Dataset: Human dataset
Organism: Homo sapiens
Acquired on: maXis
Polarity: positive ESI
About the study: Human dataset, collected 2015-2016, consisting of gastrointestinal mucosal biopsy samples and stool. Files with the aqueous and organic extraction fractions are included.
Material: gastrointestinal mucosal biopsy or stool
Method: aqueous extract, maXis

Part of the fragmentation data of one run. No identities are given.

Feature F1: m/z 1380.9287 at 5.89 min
+++ over 40%: [260.1583 / 147.0767 / 342.1284]
++ 10 to 40%: [1051.4855 / 130.0499 / 343.1989 / 1051.9980 / 340.1592 / 658.3818 / 455.2103 / 932.5090 / 918.4657 / 1045.0874 / 1089.1039 / 414.2277 / 1153.6388 / 789.4299 / 989.0590 / 243.1312 / 485.2661 / 1053.4915 / 1139.9169 / 1153.1464 / 201.1220 / 1362.6271 / 376.1162 / 129.1019 / 467.2575 / 1052.4849 / 415.2409 / 280.1624 / 988.5326 / 278.1220 / 287.1327 / 1376.9623 / 1045.5917]

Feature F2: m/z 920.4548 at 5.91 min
+++ over 40%: [129.1027 / 120.0788 / 102.0558 / 110.0719 / 215.1356]
++ 10 to 40%: [173.1288 / 201.1260 / 230.1099 / 185.1282 / 147.1103 / 159.0938 / 186.0880 / 212.1021 / 147.0752 / 227.1028 / 203.0983 / 103.0537 / 270.1069 / 508.2703 / 199.1078 / 524.2426 / 406.1845 / 169.0970 / 268.1608 / 155.1197 / 219.1476 / 325.1915 / 198.0821 / 347.1733 / 177.1030 / 187.1091 / 272.1224 / 224.1033 / 493.2307 / 130.0468 / 173.0986]

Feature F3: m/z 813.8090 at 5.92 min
+++ over 40%: [120.0807 / 129.1022]
++ 10 to 40%: [143.1174 / 186.1243 / 181.0964 / 201.1218 / 148.0601 / 214.1190 / 159.0897 / 707.3383 / 226.1193 / 121.0845 / 155.0806 / 295.1423 / 136.0754 / 261.1452 / 169.0968]
+ up to 10%: [110.0707 / 212.1016 / 231.1194 / 186.0875 / 394.2076 / 101.0706 / 244.1280 / 103.0542 / 171.1135 / 240.1338 / 143.0820 / 267.1469 / 280.1643 / 104.0527 / 226.1554 / 199.1080 / 209.1387 / 216.0968 / 410.1717]

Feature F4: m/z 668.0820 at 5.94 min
+++ over 40%: [622.0276]
++ 10 to 40%: [120.0812 / 623.0330 / 129.1031 / 159.0923 / 110.0712 / 136.0752 / 540.0100 / 253.1153]
+ up to 10%: [166.0844 / 249.1209 / 324.1456 / 312.1198 / 157.0617 / 187.0864 / 216.0947 / 167.0819 / 192.0754 / 299.3370 / 624.0427 / 104.0524 / 328.1807 / 211.1427 / 143.0815 / 181.1037 / 357.2155 / 558.0202 / 235.1155 / 259.1136 / 152.0992 / 282.1410 / 372.2012 / 201.1226 / 274.1384 / 164.9228 / 210.1160]

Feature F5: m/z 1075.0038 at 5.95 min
+++ over 40%: [242.1128 / 470.2216 / 541.2596 / 129.1015 / 542.2381 / 813.3806 / 612.2966 / 613.3005 / 752.3077 / 212.1045 / 357.1601 / 683.3303 / 341.1817 / 185.0938 / 120.0793 / 136.0752]
++ 10 to 40%: [472.2221 / 313.1830 / 471.2267 / 228.1351 / 395.1840 / 127.0863 / 298.1356 / 159.0887 / 226.1535 / 582.2929 / 369.1709 / 195.1138 / 138.0555 / 358.1576 / 214.1184 / 726.3490 / 169.0946 / 428.2120 / 342.1852 / 760.3763]

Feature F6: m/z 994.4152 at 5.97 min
+++ over 40%: [120.0812 / 159.0909 / 129.1024 / 244.1109]
++ 10 to 40%: [110.0719 / 235.1073 / 136.0760 / 263.1007 / 183.1469 / 216.1060 / 226.1154 / 143.1187 / 148.0626 / 240.1350 / 121.0856 / 229.1159 / 165.1035 / 394.2072 / 394.1402 / 298.1395 / 186.1256 / 357.1576 / 247.0738 / 214.1179 / 212.1039 / 261.1454 / 288.1214 / 341.1584 / 185.1278 / 169.0961 / 197.0915 / 130.0655 / 295.1440 / 490.1720 / 346.1571 / 783.3860]

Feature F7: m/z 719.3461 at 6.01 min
+++ over 40%: [129.1010 / 120.0800 / 136.0750 / 166.0840 / 110.0716 / 159.0901]
++ 10 to 40%: [240.1338 / 201.1229 / 171.1128 / 229.1216 / 183.1489 / 127.0864 / 130.0660 / 245.0790 / 253.1165 / 233.0944 / 226.1519 / 238.1266 / 207.1177 / 258.1081 / 213.0877 / 214.1201 / 235.1071 / 231.1236 / 436.2203 / 541.2963 / 170.0581 / 187.1105 / 226.1116 / 283.1358 / 103.0536 / 200.1456 / 199.1042 / 195.1117 / 209.1066 / 360.1242]

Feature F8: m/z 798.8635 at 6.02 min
+++ over 40%: [129.1021 / 136.0751]
++ 10 to 40%: [240.1331 / 201.1236 / 120.0805 / 201.0863 / 215.1375 / 183.1485 / 110.0696 / 155.0809 / 439.7877 / 195.1139 / 212.1040 / 243.1312 / 213.0865 / 101.0692 / 244.1344]
+ up to 10%: [199.0703 / 373.9216 / 284.1173 / 496.3355 / 130.1062 / 104.0520 / 651.3218 / 173.1296 / 256.1230 / 226.1201 / 632.2984 / 155.1179 / 488.2258 / 167.1164 / 259.0887 / 228.1664 / 217.1338 / 463.2190 / 183.0738]

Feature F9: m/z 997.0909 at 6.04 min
+++ over 40%: [129.1017 / 120.0804 / 410.1715 / 201.1206]
++ 10 to 40%: [261.1469 / 148.0591 / 436.2146 / 136.0755 / 295.1407 / 199.1085 / 181.0961 / 130.0501 / 535.2881 / 280.1649 / 267.1487 / 233.1643 / 212.1018 / 142.0853 / 313.1459 / 127.0875 / 300.1541 / 186.0885 / 104.0518 / 143.1178 / 173.1264 / 130.1048 / 187.0753 / 256.1283 / 141.1016 / 155.0804 / 226.1175 / 244.1281 / 302.1528 / 110.0709 / 216.0989 / 121.0824]

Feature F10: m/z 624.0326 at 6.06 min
+++ over 40%: [622.0295]
++ 10 to 40%: [540.0057]
+ up to 10%: [477.9891 / 558.0150 / 393.9699 / 475.9916 / 455.9859 / 413.9759 / 624.0325 / 415.9726 / 541.0082 / 331.9554 / 351.9597 / 289.9432 / 353.9533]

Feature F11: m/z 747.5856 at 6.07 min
+++ over 40%: [120.0806 / 129.1022]
++ 10 to 40%: [159.0906 / 110.0710 / 267.1475 / 231.1217 / 226.1541 / 121.0833 / 136.0761 / 141.0636 / 103.0544 / 143.1155 / 148.0591 / 199.1091 / 201.1240 / 155.0832 / 186.1229 / 295.1403 / 233.1663 / 300.1559]
+ up to 10%: [183.1507 / 256.1295 / 186.0862 / 185.1282 / 240.1323 / 181.0968 / 436.2169 / 127.0486 / 187.1057 / 130.0622 / 132.0812 / 187.0708 / 130.1049 / 445.2385 / 203.1274 / 212.1032]

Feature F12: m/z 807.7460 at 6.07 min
+++ over 40%: [129.1012 / 159.0918 / 136.0753 / 120.0809 / 217.1342 / 130.0652]
++ 10 to 40%: [227.0995 / 215.1387 / 110.0721 / 226.1507 / 169.0973 / 166.0888 / 245.1299 / 185.0907 / 199.1067 / 169.1317 / 197.1283 / 143.1158 / 138.0546 / 115.0861 / 237.1305 / 201.1238 / 266.1523 / 216.1396 / 173.1264 / 141.1018 / 510.2949 / 245.0783 / 132.0805 / 243.1298 / 647.3485 / 466.2296 / 741.4086 / 137.0769 / 184.1115 / 195.1106]

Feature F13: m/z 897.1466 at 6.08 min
+++ over 40%: [129.1024 / 120.0808]
++ 10 to 40%: [159.0898 / 148.0601 / 110.0718 / 186.0879 / 181.0956 / 267.1484 / 201.1231 / 136.0761 / 171.1125 / 173.1284 / 261.1465 / 212.1040 / 102.0553 / 295.1426 / 707.3329 / 104.0537 / 263.1038 / 436.2115 / 313.1475 / 211.1403 / 199.1061 / 226.1558 / 410.1718 / 256.1278 / 229.1172 / 300.1507 / 197.1287 / 535.2892 / 184.1074 / 231.1223 / 216.1006 / 186.1238 / 280.1633]
+ up to 10%: [269.1266]

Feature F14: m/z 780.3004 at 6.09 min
+++ over 40%: [120.0805 / 129.1022 / 159.0916 / 110.0711]
++ 10 to 40%: [136.0751 / 130.0657 / 295.1410 / 143.1174 / 187.1431 / 181.0956 / 212.1040 / 226.1556 / 141.1023 / 148.0584 / 201.1214 / 256.1286 / 103.0534 / 313.1497 / 155.0806 / 141.0670 / 132.0815 / 245.0746 / 280.1654 / 130.0497 / 186.1255 / 226.1206 / 187.0823 / 101.0715 / 169.0953 / 183.1483 / 215.1382 / 121.0833 / 173.0583 / 185.0925 / 313.1873 / 160.0934]

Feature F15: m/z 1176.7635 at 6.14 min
+++ over 40%: [260.1599 / 147.0761]
++ 10 to 40%: [342.1298 / 130.0491 / 340.1621 / 227.1020 / 658.3845 / 261.1617 / 243.1330 / 879.2459 / 129.1015 / 389.1992 / 120.0808 / 301.1169 / 1051.9872 / 199.1765 / 879.2381 / 918.4612 / 799.3104 / 148.0771 / 455.2126 / 244.0901 / 230.0777 / 907.5021 / 314.1700 / 502.2879 / 215.1382 / 217.0806 / 870.3690 / 1033.5151]
+ up to 10%: [355.1223 / 371.1905 / 212.1029 / 197.1277 / 883.5095 / 962.0551]

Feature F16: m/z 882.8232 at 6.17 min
+++ over 40%: [129.1021 / 136.0753 / 120.0806 / 201.1229 / 130.0501 / 147.0777 / 342.1281 / 102.0555 / 283.1395 / 260.1604 / 159.0889 / 212.1022]
++ 10 to 40%: [199.1070 / 110.0700 / 171.1112 / 183.1527 / 311.1330 / 195.1098 / 244.0905 / 261.1594 / 371.1619 / 155.0792 / 312.1677 / 199.1458 / 240.1293 / 245.0756 / 441.2010 / 226.0787 / 323.1337 / 243.1314 / 340.1635 / 141.1011 / 216.1363 / 185.1263 / 209.0929 / 214.1201]

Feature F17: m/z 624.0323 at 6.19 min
+++ over 40%: [622.0290]
++ 10 to 40%: [540.0046]
+ up to 10%: [477.9890 / 558.0162 / 475.9915 / 393.9701 / 455.9863 / 624.0342 / 415.9728 / 331.9541 / 541.0081 / 413.9757 / 351.9587 / 269.9366 / 289.9420 / 457.9816]

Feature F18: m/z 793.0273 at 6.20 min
+++ over 40%: [129.1023 / 120.0806]
++ 10 to 40%: [136.0767 / 110.0709 / 326.1459 / 159.0892 / 157.1328 / 211.1407 / 183.1491 / 155.0812 / 102.0558 / 215.1386 / 185.1280 / 200.1392 / 217.0827 / 185.1662 / 181.0949 / 228.1365 / 186.1232 / 173.1265 / 185.0933 / 201.1254 / 130.0484 / 262.1398 / 340.1582 / 240.1333 / 245.0764 / 284.1259 / 353.1454 / 171.1123 / 167.0819 / 233.1279 / 199.1036 / 258.1111 / 226.0834 / 169.1301]

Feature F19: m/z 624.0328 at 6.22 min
+++ over 40%: [622.0294]
++ 10 to 40%: [540.0055]
+ up to 10%: [477.9873 / 393.9700 / 558.0167 / 475.9925 / 624.0334 / 455.9863 / 541.0066 / 415.9718 / 331.9521 / 413.9761 / 289.9424 / 351.9602 / 457.9826]

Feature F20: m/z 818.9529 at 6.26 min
+++ over 40%: [136.0777 / 133.0876 / 129.1061 / 110.0728 / 146.0954 / 177.1138 / 120.0834 / 102.0699 / 242.1880 / 102.0552 / 104.0551 / 226.1243]
++ 10 to 40%: [155.1011 / 124.0834 / 227.1104 / 328.1644 / 280.1464 / 209.1465 / 426.2364 / 201.1243 / 246.1262 / 169.1342 / 169.0979 / 252.1183 / 267.1190 / 229.1288 / 345.1897 / 342.1341 / 148.0623 / 185.1306 / 130.0516 / 200.1382 / 199.0771 / 199.1079 / 371.2361 / 211.1195]

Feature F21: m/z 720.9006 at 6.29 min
+++ over 40%: [129.1041 / 120.0817]
++ 10 to 40%: [110.0750 / 169.1013 / 136.0785 / 155.0827 / 249.1267 / 201.1281 / 157.1363 / 417.2188 / 141.1021 / 664.4130 / 226.1610 / 510.7136 / 527.2859 / 213.0929 / 101.0728 / 284.1277 / 185.1385 / 215.1416 / 270.1512 / 476.2662 / 186.0948 / 170.0453 / 246.0873 / 298.1430 / 132.0790 / 652.4163 / 212.1113 / 344.1891 / 467.1739 / 159.0940 / 239.1493 / 501.2901 / 89.0404 / 244.0942]

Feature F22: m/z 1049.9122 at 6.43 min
+++ over 40%: [452.1842 / 159.0891 / 565.2647 / 129.1007 / 424.1892 / 120.0786 / 235.1032 / 694.3042]
++ 10 to 40%: [216.1054 / 185.0883 / 453.1870 / 695.3163 / 537.2726 / 243.1225 / 244.1081 / 130.0619 / 231.1224 / 213.0809 / 622.0030 / 165.0984 / 426.1911 / 286.1269 / 411.1622 / 244.0899 / 138.0609 / 226.1099 / 129.0653 / 136.0722 / 370.1268 / 823.3525 / 838.3690 / 169.1298 / 425.1849 / 295.1726 / 155.0743 / 111.0736]

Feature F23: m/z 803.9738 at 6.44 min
+++ over 40%: [129.0997 / 136.0726]
++ 10 to 40%: [110.0701 / 159.0896 / 215.1362 / 120.0779 / 133.0577 / 143.1142 / 226.1155 / 240.1289 / 187.1393 / 173.1263 / 155.0788 / 201.0819 / 243.1285 / 185.1249 / 241.1326 / 102.0525 / 213.0843 / 261.0834 / 244.0885 / 209.0910 / 185.0502 / 183.1447 / 201.1231 / 284.1145]
+ up to 10%: [217.0768 / 150.0582 / 229.1211 / 770.3650 / 174.0625 / 241.0744 / 141.0625 / 195.1115 / 245.0717 / 766.3615]

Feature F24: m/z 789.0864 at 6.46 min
+++ over 40%: [129.1035 / 136.0767 / 110.0724 / 159.0929 / 120.0815]
++ 10 to 40%: [130.0661 / 183.1506 / 267.1109 / 171.1143 / 227.1040 / 155.0829 / 396.2746 / 173.1298 / 356.1475 / 324.1470 / 199.1079 / 143.1188 / 251.1069 / 211.1446 / 242.1146 / 121.0847 / 132.0804 / 537.3552 / 223.1081 / 298.1769 / 224.1064]
+ up to 10%: [215.1391 / 239.1154 / 186.1250 / 200.1410 / 160.0962 / 209.0939 / 244.1328 / 240.1351 / 404.1721 / 137.0802]

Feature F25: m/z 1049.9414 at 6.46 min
+++ over 40%: [452.1946 / 129.1031 / 159.0932 / 565.2818 / 424.1989 / 136.0769 / 120.0810 / 694.3198 / 247.0775]
++ 10 to 40%: [566.2810 / 110.0713 / 235.1074 / 130.0660 / 537.2838 / 244.1079 / 183.1496 / 824.3543 / 165.1047 / 170.0603 / 425.2023 / 259.0930 / 539.2856 / 280.1358 / 284.1393 / 411.1750 / 597.2546 / 296.1257 / 199.0728 / 695.3286 / 517.1775 / 453.2020 / 211.1451 / 245.0918 / 227.1051 / 324.1438 / 490.1800]

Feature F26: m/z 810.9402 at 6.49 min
+++ over 40%: [129.1052 / 110.0739 / 136.0787 / 159.0949]
++ 10 to 40%: [120.0833 / 130.0672 / 183.1531 / 199.1114 / 171.1160 / 298.1819 / 211.1487 / 240.1406 / 267.1134 / 137.0824 / 201.1274 / 197.1330 / 242.1908 / 215.1445 / 396.2792 / 155.0860 / 227.1067 / 270.1166]
+ up to 10%: [143.1203 / 102.0582 / 239.1174 / 213.0929 / 132.0845 / 251.1083 / 244.1390 / 173.1320 / 296.1552 / 231.1240 / 195.0896 / 355.2065 / 185.0970 / 186.1274]

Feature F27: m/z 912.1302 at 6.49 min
+++ over 40%: [136.0782 / 129.1051 / 159.0939 / 110.0741 / 130.0683]
++ 10 to 40%: [183.1519 / 120.0837 / 211.1489 / 242.1908 / 201.1259 / 102.0583 / 155.0836 / 227.1090 / 267.1146 / 396.2760 / 298.1848 / 230.1526 / 223.1133 / 251.1104 / 199.1122 / 132.0843 / 404.1764 / 130.1085 / 258.1552 / 242.1198 / 600.3348 / 171.1150 / 355.2030 / 257.1448 / 268.1163 / 316.1578 / 185.0973 / 279.1028 / 173.1340 / 193.1080 / 327.2096]

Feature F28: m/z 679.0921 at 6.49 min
+++ over 40%: [129.1052 / 110.0736 / 120.0837 / 136.0792 / 159.0955]
++ 10 to 40%: [130.0682 / 102.0579 / 240.1386 / 103.0547 / 183.1521 / 267.1126 / 155.0847 / 173.1331 / 137.0803 / 249.1033 / 298.1877 / 396.2805 / 132.0836 / 209.0956 / 199.1124 / 153.1049 / 111.0753 / 171.1148 / 185.1670 / 259.1008 / 130.1065 / 244.1335 / 227.1116 / 242.1195 / 143.1201 / 215.1435 / 167.1222 / 187.1089 / 131.0697 / 221.1077 / 262.1224]

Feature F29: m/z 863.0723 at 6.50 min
+++ over 40%: [129.1057 / 136.0797 / 159.0950]
++ 10 to 40%: [110.0735 / 120.0836 / 183.1524 / 201.1271 / 215.1435 / 185.1312 / 199.1119 / 213.0898 / 211.1473 / 231.1265 / 229.1197 / 226.1210 / 130.0667 / 197.1318 / 243.1437 / 259.1061 / 155.0859 / 217.1380 / 468.2917 / 186.1278 / 189.0899 / 244.1388 / 102.0574]
+ up to 10%: [245.1328 / 157.1356 / 240.1400 / 247.1590 / 187.1482 / 242.1561 / 169.1357 / 209.0955 / 837.4313 / 143.1218]

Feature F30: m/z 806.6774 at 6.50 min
+++ over 40%: [129.1050 / 136.0785 / 110.0736 / 159.0954]
++ 10 to 40%: [120.0837 / 130.0682 / 240.1386 / 155.0844 / 195.1181 / 215.1456 / 183.1532 / 296.1266 / 224.1071 / 173.1318 / 213.0920 / 102.0573 / 200.1431 / 237.1352 / 396.2776 / 240.1033 / 251.1068 / 298.1844 / 130.1089 / 199.1130 / 207.0858 / 258.1526 / 538.3645 / 226.1248 / 242.1932 / 155.1213 / 91.0577 / 187.0893 / 103.0566 / 209.0963 / 201.1273 / 143.1192]
